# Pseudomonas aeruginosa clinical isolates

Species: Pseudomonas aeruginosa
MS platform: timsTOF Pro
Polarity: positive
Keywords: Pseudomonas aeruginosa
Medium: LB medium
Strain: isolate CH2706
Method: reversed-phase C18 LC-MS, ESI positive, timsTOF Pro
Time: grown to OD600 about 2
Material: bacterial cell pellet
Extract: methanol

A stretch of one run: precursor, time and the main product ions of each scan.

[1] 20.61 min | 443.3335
33-100% | 443.3337
8-33% | 132.9848, 80.9456, 276.1653, 191.0811, 239.9937, 241.1771, 243.0967
0-8% | 172.9293, 246.1292, 274.0772, 359.1708, 176.0525, 145.0644

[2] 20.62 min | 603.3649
33-100% | 603.3652
0-8% | 274.1791, 601.5529, 135.0037, 252.9738, 214.1632, 292.2244, 310.2500, 140.9576, 250.1579, 520.3618, 198.1234, 427.2822, 463.4172, 585.3529, 601.3546, 117.0882, 226.1610, 227.1657, 262.1535, 158.9637, 237.1085

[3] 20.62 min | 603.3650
33-100% | 603.3652
0-8% | 601.5468, 146.0601, 147.0427, 200.1420, 575.3333, 173.1210, 80.9467, 175.1337, 185.1214, 427.3269, 583.4252, 164.9857, 530.4666, 132.9903, 502.7770, 177.1132, 216.9190, 532.8343, 601.4786, 559.7395, 158.9645

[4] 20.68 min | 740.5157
33-100% | 164.0087
8-33% | 120.9662, 740.5143, 599.4999, 697.4745, 577.5193
0-8% | 698.4750, 600.5016, 145.9972

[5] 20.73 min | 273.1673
33-100% | 273.1678
8-33% | 256.0963, 175.0629, 80.9467, 140.9575, 147.0692
0-8% | 130.0589, 258.1297

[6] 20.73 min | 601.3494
33-100% | 601.3504
8-33% | 169.0873, 221.1194, 372.2356, 226.9509
0-8% | 323.6852, 97.0645, 395.2205, 230.9235, 314.1192, 165.1119, 131.0727, 292.9182, 329.2450, 239.1562, 90.9771, 158.9637, 236.1274, 375.3314, 557.3434, 569.3677, 599.5079

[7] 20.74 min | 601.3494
33-100% | 601.3508
8-33% | 226.9492
0-8% | 194.9944, 89.0584, 82.9441, 214.1586, 158.9625, 443.2747, 242.1979, 248.1445, 407.2652, 106.9520, 259.0918, 394.2456, 543.3357, 468.2023, 557.3607, 582.1984, 90.9743, 528.7927, 234.8891, 599.5354

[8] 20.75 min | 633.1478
33-100% | 633.1472, 226.9504
8-33% | 90.9761, 158.9635
0-8% | 224.0636, 176.0656, 312.2583, 156.9523, 214.9141, 292.9286, 194.1201, 210.1068, 67.0527, 262.9533, 394.0844, 342.0136, 165.1266, 344.0189, 299.0793, 583.8939, 216.9238, 495.4117

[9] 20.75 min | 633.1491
33-100% | 633.1485
8-33% | 226.9535, 90.9765, 224.9439
0-8% | 158.9630, 73.0456, 292.9296, 223.0629, 362.9269, 185.1127, 268.9927, 229.1217, 361.2271, 144.0777, 238.9581, 631.4750, 93.0532, 133.0134, 234.8954, 81.0181, 198.1387, 560.5102

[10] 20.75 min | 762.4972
33-100% | 762.4963, 184.0737, 124.9378
8-33% | 125.0006, 226.9526, 86.0972, 185.9890, 216.9228, 90.9780
0-8% | 167.9813, 760.5059, 437.2025, 362.9307, 185.0738, 120.9657, 519.3080, 420.8855, 55.0519, 228.1407, 104.1092, 168.9867, 556.8517

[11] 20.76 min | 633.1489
33-100% | 633.1487
8-33% | 226.9508, 90.9769
0-8% | 158.9626, 292.9329, 73.0457, 223.0624, 294.9395, 356.0685, 174.1264, 344.0162, 74.0485, 306.1478, 209.0291, 493.3843, 631.4596, 157.0844, 320.9549, 207.0745, 295.1381, 499.3319, 211.1097

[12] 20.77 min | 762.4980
33-100% | 762.4966, 184.0739
8-33% | 167.9794, 124.9393, 90.9771, 86.0976, 226.9555, 216.9223, 185.0786
0-8% | 104.1063, 60.0795, 185.9922, 59.0513, 438.2112, 415.2188, 760.5790, 292.9298, 370.8790, 156.9533, 547.3398, 760.4738, 125.0001

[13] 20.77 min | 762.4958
33-100% | 762.4944, 184.0734
8-33% | 124.9373, 167.9801, 125.0000, 90.9772
0-8% | 226.9532, 86.0962, 158.9667, 218.9206, 142.9474, 441.2409, 196.9821, 284.9053, 292.2483, 185.0811, 301.2104, 463.2210, 226.0219, 680.3774, 120.9653, 166.0623

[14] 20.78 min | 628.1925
33-100% | 223.0628, 207.0327, 73.0467, 355.0710, 281.0510
8-33% | 356.0681, 267.0009, 149.0440, 250.9679, 147.0649, 265.0163, 90.9764, 225.0474, 158.9630, 268.0001, 371.1005, 626.4184, 225.0634, 278.9759, 73.0275, 342.0206, 133.0885

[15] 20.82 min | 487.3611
33-100% | 487.3604
8-33% | 226.9532, 216.9212, 80.9471, 90.9777, 156.9555, 81.0186, 96.9223
0-8% | 190.1577, 224.9397, 277.1714, 214.9110, 146.0638, 276.1762, 332.2361, 194.1216, 451.2630

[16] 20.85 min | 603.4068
33-100% | 603.4059
8-33% | 184.8869
0-8% | 378.3169, 601.5549, 198.1270, 231.1707, 226.9229, 128.9568, 162.9404, 586.4907, 225.1419, 542.8356, 240.1761, 265.9655, 271.1586, 562.0623, 508.6698, 537.2267

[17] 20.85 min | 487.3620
33-100% | 487.3592
8-33% | 216.9209, 80.9483, 226.9484, 90.9761, 224.9430, 485.3547, 116.0539, 156.9512, 158.9644, 182.0909, 129.9914, 271.1644, 81.0184, 190.1550, 227.9577, 333.1672, 210.1190, 485.3772
0-8% | 109.0996, 194.1149, 150.0934

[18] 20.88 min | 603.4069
33-100% | 603.4059
0-8% | 265.9645, 202.9322, 156.9513, 214.0070, 577.0446, 57.0323, 263.0988, 343.0519, 360.1892, 212.1401, 181.0881, 568.3655, 371.2362, 275.0906, 601.5516, 226.9538, 332.9183, 469.0783, 585.3948, 448.3000, 144.9939

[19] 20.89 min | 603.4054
33-100% | 603.4069
8-33% | 601.5511
0-8% | 570.3712, 190.1034, 273.1130, 107.0866, 133.0860, 593.3540, 99.0800, 158.9642, 392.3287, 195.1217, 278.1923, 90.9792, 151.1184, 370.2009, 544.4915, 469.1090, 586.3555, 292.9351, 209.1366, 253.1338

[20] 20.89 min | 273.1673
33-100% | 273.1686
8-33% | 175.0602, 90.9776, 145.1013, 107.0626, 173.0801, 156.9533, 215.0270, 259.1320
0-8% | 86.9901, 161.0478, 188.0687

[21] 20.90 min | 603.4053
33-100% | 603.4077
8-33% | 133.0861, 149.1307
0-8% | 107.0836, 97.1010, 352.7441, 129.9876, 516.2451, 601.5401, 165.1125, 214.9133, 465.3631, 295.1866, 401.2641

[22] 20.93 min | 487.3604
33-100% | 487.3589
8-33% | 90.9760, 80.9464, 81.0179, 226.9526, 165.1124, 129.9872, 156.9536, 183.1452, 216.9217, 421.3272, 235.9823, 194.1112, 375.2072, 249.1474, 453.3615, 484.3909
0-8% | 82.9444, 164.9195, 158.9661, 175.0399, 110.0208

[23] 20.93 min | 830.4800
33-100% | 762.5017, 763.5008, 90.9758
8-33% | 185.9915, 167.9795, 226.9512, 156.9537, 80.9494, 182.9794, 158.9633, 57.0705, 124.9362, 274.0855, 142.9473, 466.8879, 764.5063
0-8% | 242.0788, 561.9206, 221.0382, 764.1829, 218.9188, 180.8934

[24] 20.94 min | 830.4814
33-100% | 762.4966
8-33% | 763.5012, 167.9809, 124.9373, 90.9767, 226.9497, 764.5074
0-8% | 501.1513, 528.2062, 142.9474, 156.9533, 281.0038, 327.2267, 224.9351, 762.5507, 81.0721, 308.1174, 140.9085, 320.9558

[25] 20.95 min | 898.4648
33-100% | 762.4969
8-33% | 124.9363, 763.5024, 226.9507, 90.9769, 764.4989, 167.9795
0-8% | 158.9647, 156.9560, 232.0914, 142.9486, 294.9391, 463.2181, 218.9172, 162.9963, 59.0598, 216.9287, 437.1980, 362.9236, 430.9170

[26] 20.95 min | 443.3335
33-100% | 443.3353
8-33% | 230.1119, 86.0961, 163.1304, 170.9735
0-8% | 59.0590, 162.1296, 292.9241, 358.2350, 193.1190, 172.9294, 137.1322, 139.1477

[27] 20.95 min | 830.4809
33-100% | 762.5007, 124.9378, 763.5018
8-33% | 167.9805, 226.9524, 764.5037, 218.9229, 362.9295, 90.9767
0-8% | 226.0149, 252.9716, 128.1054, 142.9398, 551.4987, 134.0239, 355.0732, 158.9679, 338.9138, 182.8937, 210.0950, 216.9240, 228.9582

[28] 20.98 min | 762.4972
33-100% | 762.4955, 184.0747
8-33% | 124.9377, 86.0959, 226.9519
0-8% | 226.0191, 125.0002, 167.9807, 216.9234, 185.0789, 760.5845, 185.9901, 450.4129, 226.9721, 218.9185, 166.0678, 235.0970, 354.8969, 104.1049, 760.7635, 176.9909, 480.2461

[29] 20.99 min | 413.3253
33-100% | 413.3248
8-33% | 377.2987, 144.9408, 262.1633, 216.1450, 199.1390
0-8% | 232.1109, 105.0457, 208.9022, 227.9302

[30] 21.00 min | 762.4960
33-100% | 762.4976, 184.0737
8-33% | 124.9376, 167.9795, 226.9509, 216.9220, 90.9773
0-8% | 158.9632, 182.9799, 760.5759, 125.0001, 185.0767, 185.9906, 458.2651, 86.0956, 728.4948, 174.1283, 101.0728, 226.0222, 760.9816
